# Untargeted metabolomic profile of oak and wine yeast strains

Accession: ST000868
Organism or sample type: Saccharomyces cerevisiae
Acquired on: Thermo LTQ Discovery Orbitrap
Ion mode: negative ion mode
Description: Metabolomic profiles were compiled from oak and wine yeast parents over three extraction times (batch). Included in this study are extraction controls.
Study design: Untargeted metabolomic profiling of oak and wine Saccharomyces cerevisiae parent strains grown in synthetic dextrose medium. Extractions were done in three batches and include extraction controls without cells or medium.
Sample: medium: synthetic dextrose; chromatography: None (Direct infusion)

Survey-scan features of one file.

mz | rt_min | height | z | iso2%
163.896 | 0.37 | 8.3e4 | - | -
163.847 | 0.37 | 8.2e4 | - | -
72.847 | 0.37 | 6.5e4 | - | -
655.854 | 0.38 | 3.3e5 | - | -
656.201 | 0.38 | 1.2e5 | - | -
72.880 | 0.38 | 7.5e4 | - | -
164.005 | 0.38 | 6.4e4 | - | -
326.626 | 0.38 | 5.2e4 | - | -
72.900 | 0.38 | 4.6e4 | - | -
293.179 | 0.38 | 3.2e4 | - | -
190.892 | 0.38 | 3.0e4 | - | -
72.908 | 0.38 | 3.0e4 | - | -
655.678 | 0.39 | 3.8e5 | - | -
655.405 | 0.39 | 2.4e5 | - | -
72.826 | 0.39 | 7.4e4 | - | -
655.999 | 0.39 | 2.8e5 | - | -
655.929 | 0.39 | 2.1e5 | - | -
164.011 | 0.39 | 8.3e4 | - | -
72.894 | 0.39 | 4.3e4 | - | -
72.890 | 0.39 | 3.7e4 | - | -
195.636 | 0.40 | 5.3e4 | - | -
72.854 | 0.40 | 5.0e4 | - | -
72.821 | 0.40 | 3.8e4 | - | -
205.035 | 0.40 | 2.8e4 | - | -
655.973 | 0.41 | 2.9e5 | - | -
163.970 | 0.41 | 9.0e4 | - | -
163.947 | 0.41 | 8.4e4 | - | -
72.879 | 0.41 | 8.2e4 | - | -
154.916 | 0.41 | 6.8e4 | - | -
272.828 | 0.41 | 5.7e4 | - | -
163.994 | 0.41 | 5.1e4 | - | -
485.906 | 0.41 | 4.9e4 | - | -
182.931 | 0.41 | 4.4e4 | - | -
72.886 | 0.41 | 4.3e4 | - | -
436.772 | 0.41 | 3.4e4 | - | -
163.841 | 0.42 | 7.7e4 | - | -
338.816 | 0.42 | 4.9e4 | - | -
655.317 | 0.43 | 3.1e5 | - | -
655.273 | 0.43 | 2.5e5 | - | -
655.136 | 0.43 | 2.2e5 | - | -
